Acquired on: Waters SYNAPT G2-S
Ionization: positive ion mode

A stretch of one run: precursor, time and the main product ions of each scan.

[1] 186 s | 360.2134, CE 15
high (over 40%)	201.1263 184.0970
mid (10 to 40%)	185.0608 225.9775 318.0525 186.0922 156.9592 184.1044 201.1182 154.0626 251.9902 160.0080 222.9931 282.0011 317.0985 140.0960 316.3856 211.0093

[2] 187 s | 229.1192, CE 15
high (over 40%)	195.0676 187.0027 167.0713 129.0698 140.0644 144.0918
mid (10 to 40%)	175.0403 148.9887 157.9733 139.0575 140.0595 188.9763 105.0713 183.0134 135.0804 160.0411 164.9839 178.0501

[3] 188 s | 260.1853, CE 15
high (over 40%)	125.9991 166.1509 145.0642 139.0412 145.1074 158.1316 179.9554 218.8487 202.0738 118.1345 176.0757 176.9878 245.1437 108.9220 130.0276 215.0364 187.0407 190.8779

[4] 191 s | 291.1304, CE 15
high (over 40%)	291.1266 233.0093 165.0229 107.0502 231.1007 202.9758 247.2149 154.1250 262.0886 151.0495 153.1198 230.9869 119.0177 135.0123 187.0086 151.0768 197.1316 210.9871

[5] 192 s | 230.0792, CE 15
high (over 40%)	157.1015 132.9064 158.0981 168.9270
mid (10 to 40%)	171.0783 194.1073 141.0689 115.0432 127.0053 139.0535 129.0735 128.0630 144.0944 188.1191 148.9208 157.0747 215.0503 152.0610

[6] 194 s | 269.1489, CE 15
high (over 40%)	209.1334 187.9752 167.0906 169.0840 149.9240 102.0579 122.0724 185.0621 171.0439 155.0880 165.0680 179.0876 205.0126 243.0710 178.0799 117.0704 143.0506 143.0844

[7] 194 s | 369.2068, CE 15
high (over 40%)	139.0565 120.0460 131.0764 199.0807 232.0371 217.0348 249.0823 242.0260 326.0084 230.0374 193.0159 154.9699 192.9668 201.0045 194.0829 311.1426 248.0905 191.0338

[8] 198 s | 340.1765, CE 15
high (over 40%)	137.8852 232.9620 305.1347 187.0101 178.0838 200.1080 167.1209 119.0857 201.0200 191.9866 154.0164 293.0404 113.9646 221.0526 151.1099 186.9877 235.0899 259.0291

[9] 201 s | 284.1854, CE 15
high (over 40%)	144.1023 284.1864 215.1254 149.8370 206.7756 217.0963 144.0798 213.0842 225.1095 139.9674 105.8707 197.1088 106.9790 146.0582 242.9131 171.1496 215.0668 205.1487

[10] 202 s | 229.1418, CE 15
high (over 40%)	149.9640 169.0854 167.0705 163.1106 173.9158 195.9109 127.0561 130.0646 187.0620 193.0580 141.0713 145.0635 173.0613 134.9009 165.0736
mid (10 to 40%)	139.0549 132.9055 154.0809

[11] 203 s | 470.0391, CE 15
high (over 40%)	123.0567 233.0422 295.1894 137.0706
mid (10 to 40%)	169.0510 109.0753 297.1711 109.0788 293.1456 293.1522 165.0931 231.0400 189.0584 227.0034 432.8469 293.1712 180.1038 295.1167

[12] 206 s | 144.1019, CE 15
high (over 40%)	144.1036 131.0757
mid (10 to 40%)	120.0451 115.0569 118.0629 102.0464

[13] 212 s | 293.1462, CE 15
high (over 40%)	230.0333 197.0443 186.0600 168.9587 161.0604 132.9054 189.0104 181.0671 246.0307 192.0785 180.9230 108.0707 207.0362 146.0950 105.0710 130.0662 147.0762 156.0317

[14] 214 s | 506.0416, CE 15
high (over 40%)	246.0314 247.0358 248.0277 249.0363 311.9969
mid (10 to 40%)	248.0461 311.9796
low (up to 10%)	221.0816 331.2058 421.1226 212.0712 305.0667 211.0575 488.0337 274.0246 237.1484 250.0409 276.0232

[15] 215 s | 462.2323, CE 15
high (over 40%)	462.2283 462.2385 333.9785 275.2610 374.9534 257.2936 191.0721
mid (10 to 40%)	196.7689 233.8950 253.0842 278.0502 312.9895 131.0668 261.9922 222.9639 285.1588 328.9760 184.0205

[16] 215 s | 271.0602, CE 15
high (over 40%)	176.9627 225.0827 253.1945 168.9904
mid (10 to 40%)	170.0623 167.0733 211.9977 229.9390 173.9325 128.0625 195.0760 113.9279 134.9015 210.0238 232.0072 168.0621 174.0161 171.0585

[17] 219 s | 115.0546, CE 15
high (over 40%)	115.0563 104.0630

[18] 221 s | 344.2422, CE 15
high (over 40%)	344.2422
mid (10 to 40%)	237.2786 290.2044 123.1176 294.0064 276.0080 208.8086 289.3318 165.1310 199.0319 183.2272 273.2962 276.8465 279.2040 147.9798 237.0990 155.0285 213.2246

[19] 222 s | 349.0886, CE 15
high (over 40%)	197.9857 130.0652 184.9984 173.9973 293.0927 148.0500 187.0623 187.1491 115.0058 168.0946 166.0888 314.8817 145.0646 343.2838 345.2397 196.0914 158.9561 189.0219

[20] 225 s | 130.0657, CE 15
high (over 40%)	130.0651
mid (10 to 40%)	103.0545

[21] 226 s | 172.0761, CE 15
high (over 40%)	128.0649 133.1046 158.0737 133.9295
mid (10 to 40%)	158.0609

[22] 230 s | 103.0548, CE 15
high (over 40%)	102.0467 103.0556

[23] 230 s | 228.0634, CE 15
high (over 40%)	115.0549 167.9162 162.0242 198.1031 222.1922 157.9799 186.0621 124.0498 128.9076 154.0655 188.0142 196.0517 140.9219
mid (10 to 40%)	182.0665 198.2104 170.1035 187.0074

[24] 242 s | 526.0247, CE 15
high (over 40%)	526.0231
mid (10 to 40%)	510.0118 333.9798 508.0185 508.0037
low (up to 10%)	331.9862 247.0345 416.0064 349.9975 410.9997 353.1476 440.3692 509.0181 481.9386 119.0832 331.9773 343.9485 352.0031

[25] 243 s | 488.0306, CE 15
high (over 40%)	249.0359 248.0294 246.0298 247.0376 312.0006
mid (10 to 40%)	230.0357 248.0437 240.0654 311.9792 232.0336 219.0264 294.0104 313.0025 183.0645 313.1603 309.9877 212.0697 376.7553

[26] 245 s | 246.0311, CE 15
high (over 40%)	246.0325
mid (10 to 40%)	183.0673 211.0624 182.0591 127.0554 154.0648
low (up to 10%)	184.0732 155.0727 184.0652 217.0309 212.0673 218.0366 101.0394 128.0624 133.1028 212.0617 219.0228 220.0893

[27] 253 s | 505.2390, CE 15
high (over 40%)	505.2404
mid (10 to 40%)	331.0809 246.0311 343.1921 316.0575 249.0251 311.9890
low (up to 10%)	247.0396 185.0464 185.0389 241.0684 325.1782 148.0087 249.0353 309.9776 142.0214 165.9995 312.0016

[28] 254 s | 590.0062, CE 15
high (over 40%)	159.1121 387.7516 576.3474 222.0273 526.3036 166.0846 124.0763 254.1101 269.1269 497.0097 431.2019 276.1668 285.1255 514.4344 221.9381 330.0847 286.1236 415.2191

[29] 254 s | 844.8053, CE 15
high (over 40%)	591.8593 524.6121 827.8212 682.0135 598.3239 785.5420 725.5361 577.6379 419.0002 509.9665 546.1478 623.0407 797.9271 806.8785 481.5393 785.7196 453.0400 596.7736

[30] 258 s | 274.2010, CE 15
high (over 40%)	132.9043 133.9126 130.0625
mid (10 to 40%)	144.1021 157.0781 240.0613 202.1414 222.0260 151.9191 183.0634 274.1996 188.0199 218.0835 234.0791 131.0861 197.0289 176.0389 221.0857

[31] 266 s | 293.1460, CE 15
high (over 40%)	111.0450 197.0797 142.0719 198.0845 171.0286 136.0527 119.0505 261.1117 203.0695 145.1007 109.0645 225.0900 164.0453 216.1108 143.0520 173.1008 132.0573 151.0488

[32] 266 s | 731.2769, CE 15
high (over 40%)	731.2761 385.1180 386.1223
mid (10 to 40%)	164.9191 246.0375 458.6511 471.1171 325.0901 479.1279 495.1664 531.0010 665.4732 297.0984 697.3087 247.0772 380.0820 527.2369 387.1163

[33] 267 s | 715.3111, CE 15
high (over 40%)	248.0431 618.8460 166.0831 224.8124 377.9474 290.0771 311.8636 343.0185 427.1085 513.9779 462.1170 659.8671 463.1043 699.0990 315.1282 343.0287 673.0021 135.0028

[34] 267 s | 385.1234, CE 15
high (over 40%)	105.0331 109.1019 249.0535 302.8482 193.1187 262.8987 149.0798 156.0801 172.0161 134.1024 123.1159 246.8883 267.7973 177.2026 193.0549 195.9091 155.0840 131.0725

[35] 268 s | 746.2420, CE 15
high (over 40%)	650.8705 399.8576 394.0051 564.3093 239.0694 283.1283 430.7025 468.8835 480.0420 379.1326 466.5252 632.3411 699.9991 402.9833 433.7063 491.1906 369.1509 346.0789

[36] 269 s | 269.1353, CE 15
high (over 40%)	182.8121 160.1201 128.1044 115.8481 164.9230 166.8522 205.8104 179.9178 175.1128 229.0761 126.1306 250.8030 262.7214 110.9543 209.2128 180.2148 234.0532 213.9624

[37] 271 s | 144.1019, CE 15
high (over 40%)	103.9570

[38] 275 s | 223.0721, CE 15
high (over 40%)	136.9298 190.9956 194.0584 207.0722 148.9193 129.0660 149.9069 137.0089 162.1028 191.0681 128.9885 133.9123 132.9042 165.9994 105.0698 148.9736

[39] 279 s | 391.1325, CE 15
high (over 40%)	391.1334 197.0263
mid (10 to 40%)	373.1255 331.1089
low (up to 10%)	215.1051 215.0963 331.1173 192.0082 197.0751 365.0229 197.0828 145.0635 373.2365 280.1694 225.8000 253.1014 180.0743 224.8329

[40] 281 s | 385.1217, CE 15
high (over 40%)	162.9371 368.8116 176.1342 383.2368 328.1760 133.1017 312.1302 372.1447 162.0071 326.1248 232.1236 220.0972 374.1377 204.0231 206.9449 116.0845 130.9547 218.0348

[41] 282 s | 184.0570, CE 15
high (over 40%)	126.0914 119.0852 141.0256 145.0755

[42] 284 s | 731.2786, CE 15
high (over 40%)	459.8116 611.9030 481.2145 341.0662 557.8027 644.1580 668.6137 397.8706 622.2213 222.1172 323.0703 521.2772 370.0186 525.8018 669.9083 415.7378 530.0352 546.8260

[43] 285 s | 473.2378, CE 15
high (over 40%)	123.0559 180.1018
mid (10 to 40%)	169.0615 305.1859
low (up to 10%)	108.0805 124.0587 226.2876 181.1062 138.0902 162.0909 166.0887 120.0821 412.2383 170.0642 260.9953 408.8891 102.8828 359.4236

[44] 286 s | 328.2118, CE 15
high (over 40%)	209.8698 299.0737 125.0997
mid (10 to 40%)	227.8812 196.0772 224.0714 229.1255 144.1014 211.7922 328.2107 200.9009 207.1151 249.0805 326.2838 315.0209 245.0853 103.0543 135.0479

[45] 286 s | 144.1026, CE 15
high (over 40%)	115.0550

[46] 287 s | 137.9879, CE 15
high (over 40%)	111.0489

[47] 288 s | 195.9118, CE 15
high (over 40%)	140.0475 144.1854 110.0697 103.0565 167.9528
mid (10 to 40%)	107.0129 167.0506

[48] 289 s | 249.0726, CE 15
high (over 40%)	132.9031 167.9178 149.9059 133.9051 150.9134 203.1072 120.0829
mid (10 to 40%)	212.9149 106.9726 150.9077 161.0585 154.9474 142.0733 109.0666 175.0365 193.1105 168.9268 156.8254

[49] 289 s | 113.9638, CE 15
high (over 40%)	108.7417

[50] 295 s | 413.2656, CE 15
high (over 40%)	276.0906 275.7934 249.1100 343.1709 265.8179 217.1196 234.0734 244.0880 237.1142 405.8141 237.1611 109.9691 195.0925 136.0429
mid (10 to 40%)	116.0628 229.0893 291.1348 181.0286

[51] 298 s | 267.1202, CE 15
high (over 40%)	267.1183 161.0935 255.0721 164.0613 259.0326 142.0865 222.8177 153.0143 148.9246 153.0493 205.1135 199.1089 219.9433 135.9895 213.0725 264.8292
mid (10 to 40%)	158.0552 158.0730

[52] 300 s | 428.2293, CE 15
high (over 40%)	180.1033 428.2251 377.1447 272.1496
mid (10 to 40%)	395.9205 171.1201 320.0424 369.1154 373.2378 414.7650 302.1792 311.9482 111.9273 138.0901 409.9049 291.3634 307.7858 155.0134

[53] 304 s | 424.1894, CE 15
high (over 40%)	293.1768 284.1852 190.9501 340.0773 130.9799 166.0831 271.1840 180.1017 325.9484 344.7654 347.7945
mid (10 to 40%)	138.9077 146.0608 156.8920 341.0341 344.0298 183.0664 144.0844

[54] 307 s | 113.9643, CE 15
high (over 40%)	103.7276

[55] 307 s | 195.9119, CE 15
high (over 40%)	136.0443 131.0474 186.9187 108.0580 194.0372
mid (10 to 40%)	149.0617 113.9652 118.9198

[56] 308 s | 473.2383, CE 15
high (over 40%)	180.1027 123.0552 305.1852
mid (10 to 40%)	169.0610 181.1038 245.1659 306.1927 447.9440 343.9614 339.1799 322.8230 155.9243 124.0765 162.0917 451.1652 168.1015 263.1650
low (up to 10%)	241.0916

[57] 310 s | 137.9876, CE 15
high (over 40%)	129.3045
mid (10 to 40%)	129.2259

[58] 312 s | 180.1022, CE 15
high (over 40%)	155.0712 120.0798 124.0948 100.9576 134.0948
mid (10 to 40%)	136.0223 150.0149 162.0142 167.0860

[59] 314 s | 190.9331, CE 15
high (over 40%)	151.0876 163.0761 128.0625 176.9818 147.1176 138.9660

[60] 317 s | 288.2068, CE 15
high (over 40%)	144.1056 175.0750 288.2074 228.8821 271.1593 247.8821 212.8763 232.8094 105.0702 116.0606 170.8773 184.1022 198.0950 228.1345 121.9590 217.1131
mid (10 to 40%)	150.9077 123.8998
